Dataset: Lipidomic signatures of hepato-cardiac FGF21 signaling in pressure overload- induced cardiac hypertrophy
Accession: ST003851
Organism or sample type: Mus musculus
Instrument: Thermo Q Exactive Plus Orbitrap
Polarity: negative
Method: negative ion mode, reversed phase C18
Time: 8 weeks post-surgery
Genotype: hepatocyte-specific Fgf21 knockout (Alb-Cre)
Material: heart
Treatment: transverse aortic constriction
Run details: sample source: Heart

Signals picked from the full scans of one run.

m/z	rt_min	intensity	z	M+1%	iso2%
206.942	8.13	2.6e5	-	-	-
203.940	8.13	2.4e5	-	-	-
850.561	8.13	2.2e5	-	-	-
744.540	8.13	1.7e5	-	-	-
847.442	8.13	1.3e5	1	44	-
373.011	8.13	1.0e5	-	-	-
161.888	8.13	1.0e5	-	-	-
162.887	8.13	9.5e4	-	-	-
235.930	8.13	8.3e4	-	-	-
451.039	8.13	7.7e4	-	-	-
207.004	8.13	7.3e4	-	-	-
890.465	8.13	6.5e4	-	-	-
701.523	8.14	1.1e5	-	-	-
175.888	8.14	9.2e4	-	-	-
194.988	8.14	6.1e4	-	-	-
799.442	8.15	1.1e5	-	-	-
281.249	8.15	1.0e5	-	-	-
866.593	8.15	8.9e4	1	56	-
159.978	8.15	6.7e4	-	-	-
483.045	8.15	6.0e4	-	-	-
953.507	8.16	3.0e5	1	60	25
1458.091	8.16	1.4e5	1	101	51
164.888	8.16	1.3e5	-	-	-
172.889	8.16	9.4e4	-	-	-
264.991	8.16	6.0e4	-	-	-
255.233	8.17	9.5e4	-	-	-
726.645	8.17	7.9e4	-	-	-
232.929	8.17	6.4e4	-	-	-
235.145	8.17	5.9e4	-	-	-
918.554	8.19	3.0e5	1	56	23
798.440	8.19	1.9e5	-	-	-
814.433	8.19	9.9e4	-	-	-
483.009	8.19	7.6e4	-	-	-
501.036	8.19	6.8e4	-	-	-
467.034	8.19	6.5e4	-	-	-
539.034	8.19	6.3e4	-	-	-
159.055	8.19	5.9e4	-	-	-
821.567	8.20	3.2e5	1	42	-
872.564	8.20	1.7e5	1	52	-
851.564	8.20	1.2e5	-	-	-
863.566	8.20	1.0e5	-	-	-
433.012	8.20	8.2e4	-	-	-
281.005	8.20	7.9e4	-	-	-
305.023	8.20	7.9e4	-	-	-
607.059	8.20	7.0e4	-	-	-
597.055	8.20	6.5e4	-	-	-
225.124	8.20	6.3e4	-	-	-
591.028	8.20	6.3e4	-	-	-
235.000	8.20	6.2e4	-	-	-
816.557	8.20	5.9e4	-	-	-
164.894	8.21	3.9e5	-	-	-
158.892	8.21	3.8e5	-	-	-
200.939	8.21	2.6e5	-	-	-
796.545	8.21	8.4e4	-	-	-
826.561	8.21	8.2e4	1	42	-
387.027	8.21	8.2e4	-	-	-
537.018	8.21	7.0e4	-	-	-
289.012	8.21	6.9e4	-	-	-
163.888	8.21	6.2e4	-	-	-
353.201	8.21	6.0e4	-	-	-
385.011	8.21	6.0e4	-	-	-
827.629	8.23	1.5e5	1	45	-
842.592	8.23	1.3e5	-	-	-
746.562	8.23	8.8e4	-	-	-
557.025	8.23	6.9e4	-	-	-
611.034	8.23	6.8e4	-	-	-
835.569	8.23	6.5e4	-	-	-
202.993	8.23	6.3e4	-	-	-
838.561	8.24	1.7e5	1	59	-
909.459	8.24	8.0e4	-	-	-
389.006	8.24	7.9e4	-	-	-
561.037	8.24	7.5e4	-	-	-
515.051	8.24	6.7e4	-	-	-
230.988	8.24	6.4e4	-	-	-
195.006	8.24	6.2e4	-	-	-
385.031	8.24	6.2e4	-	-	-
251.140	8.24	5.9e4	-	-	-
219.004	8.25	6.7e4	-	-	-
605.044	8.25	6.6e4	-	-	-
161.888	8.25	6.0e4	-	-	-
369.036	8.25	6.0e4	-	-	-
693.038	8.26	5.9e4	-	-	-
876.450	8.28	6.1e4	-	-	-
839.619	8.29	8.6e4	-	-	-
742.632	8.29	7.8e4	1	48	-
625.050	8.29	5.9e4	-	-	-
844.596	8.30	8.8e4	-	-	-
529.031	8.30	8.8e4	-	-	-
273.017	8.30	8.2e4	-	-	-
551.033	8.30	7.8e4	-	-	-
245.004	8.30	7.8e4	-	-	-
696.488	8.30	7.4e4	-	-	-
152.996	8.30	7.2e4	-	-	-
675.047	8.30	7.0e4	-	-	-
222.999	8.30	7.0e4	-	-	-
599.501	8.31	2.3e5	-	-	-
762.601	8.31	2.0e5	-	-	-
178.858	8.31	1.7e5	-	-	-
150.888	8.31	8.3e4	-	-	-
936.410	8.31	8.0e4	-	-	-
633.037	8.31	7.8e4	-	-	-
463.023	8.31	7.7e4	-	-	-
938.410	8.31	7.2e4	-	-	-
579.028	8.31	6.6e4	-	-	-
214.851	8.31	6.1e4	-	-	-
860.455	8.33	1.9e5	1	58	-
206.988	8.33	6.1e4	-	-	-
206.850	8.34	8.5e4	-	-	-
179.856	8.34	7.7e4	-	-	-
862.561	8.34	7.4e4	-	-	-
838.597	8.35	1.0e5	-	-	-
862.596	8.35	9.5e4	-	-	-
474.286	8.35	8.5e4	-	-	-
705.057	8.35	7.4e4	-	-	-
180.855	8.35	7.4e4	-	-	-
754.539	8.35	7.2e4	-	-	-
619.041	8.35	7.1e4	-	-	-
413.026	8.35	6.5e4	-	-	-
1003.522	8.37	1.5e5	1	80	-
872.586	8.37	7.9e4	-	-	-
922.579	8.37	6.4e4	-	-	-
208.848	8.37	6.3e4	-	-	-
473.006	8.37	6.0e4	-	-	-
808.550	8.38	1.8e5	1	55	-
786.547	8.38	1.2e5	-	-	-
767.543	8.38	9.1e4	-	-	-
267.009	8.38	8.0e4	-	-	-
623.054	8.38	6.8e4	-	-	-
968.569	8.39	1.3e5	1	75	-
1002.523	8.39	1.1e5	-	-	-
730.618	8.39	1.0e5	-	-	-
824.454	8.39	9.1e4	-	-	-
519.027	8.39	6.8e4	-	-	-
794.571	8.40	3.7e5	-	-	-
317.007	8.40	9.2e4	-	-	-
246.824	8.40	8.7e4	-	-	-
591.047	8.40	7.9e4	-	-	-
431.016	8.40	6.7e4	-	-	-
691.041	8.40	5.9e4	-	-	-
795.573	8.41	3.2e5	-	-	-
766.540	8.41	2.5e5	-	-	-
871.583	8.41	1.6e5	-	-	-
311.163	8.41	1.4e5	-	-	-
210.848	8.41	1.2e5	-	-	-
250.995	8.41	9.4e4	-	-	-
559.041	8.41	8.3e4	-	-	-
178.857	8.42	2.1e5	-	-	-
381.019	8.42	1.3e5	-	-	-
349.013	8.43	8.5e4	-	-	-
527.035	8.43	6.4e4	-	-	-
481.013	8.44	1.1e5	-	-	-
176.858	8.44	1.0e5	-	-	-
833.602	8.45	9.0e4	-	-	-
913.582	8.46	1.6e5	-	-	-
267.010	8.46	9.0e4	-	-	-
279.164	8.46	8.5e4	-	-	-
789.813	8.47	1.8e5	-	-	-
327.233	8.47	1.6e5	-	-	-
908.465	8.47	1.6e5	-	-	-
889.474	8.48	2.8e5	-	-	-
938.471	8.48	2.0e5	-	-	-
834.566	8.48	2.0e5	-	-	-
582.530	8.50	1.2e5	-	-	-
791.272	8.51	2.2e5	-	-	-
883.618	8.53	3.3e5	-	-	-
858.528	8.53	2.3e5	1	48	-
445.031	8.53	9.7e4	-	-	-
846.550	8.54	3.0e5	-	-	-
940.471	8.54	2.4e5	-	-	-
283.264	8.54	1.8e5	-	-	-
750.536	8.57	3.4e5	-	-	-
802.618	8.57	1.4e5	-	-	-
210.847	8.57	1.0e5	-	-	-
176.858	8.58	1.3e5	-	-	-
180.855	8.58	1.2e5	-	-	-
559.041	8.58	1.0e5	-	-	-
551.034	8.58	8.2e4	-	-	-
916.482	8.59	1.8e5	1	74	-
179.856	8.59	1.2e5	-	-	-
214.846	8.59	9.9e4	-	-	-
201.858	8.59	9.2e4	-	-	-
391.226	8.59	8.6e4	-	-	-
245.824	8.59	7.7e4	-	-	-
527.015	8.59	6.6e4	-	-	-
180.858	8.61	4.0e5	-	-	-
200.858	8.61	4.0e5	-	-	-
939.470	8.61	4.0e5	-	-	-
177.859	8.61	3.1e5	-	-	-
174.860	8.61	3.1e5	-	-	-
178.858	8.61	3.0e5	-	-	-
212.849	8.61	2.3e5	-	-	-
700.530	8.61	2.0e5	1	44	-
179.859	8.61	1.8e5	-	-	-
182.860	8.61	1.8e5	-	-	-
243.824	8.61	1.5e5	-	-	-
848.456	8.61	1.4e5	1	74	-
209.849	8.61	1.3e5	-	-	-
182.856	8.61	1.3e5	-	-	-
240.825	8.61	1.3e5	-	-	-
206.850	8.61	1.2e5	-	-	-
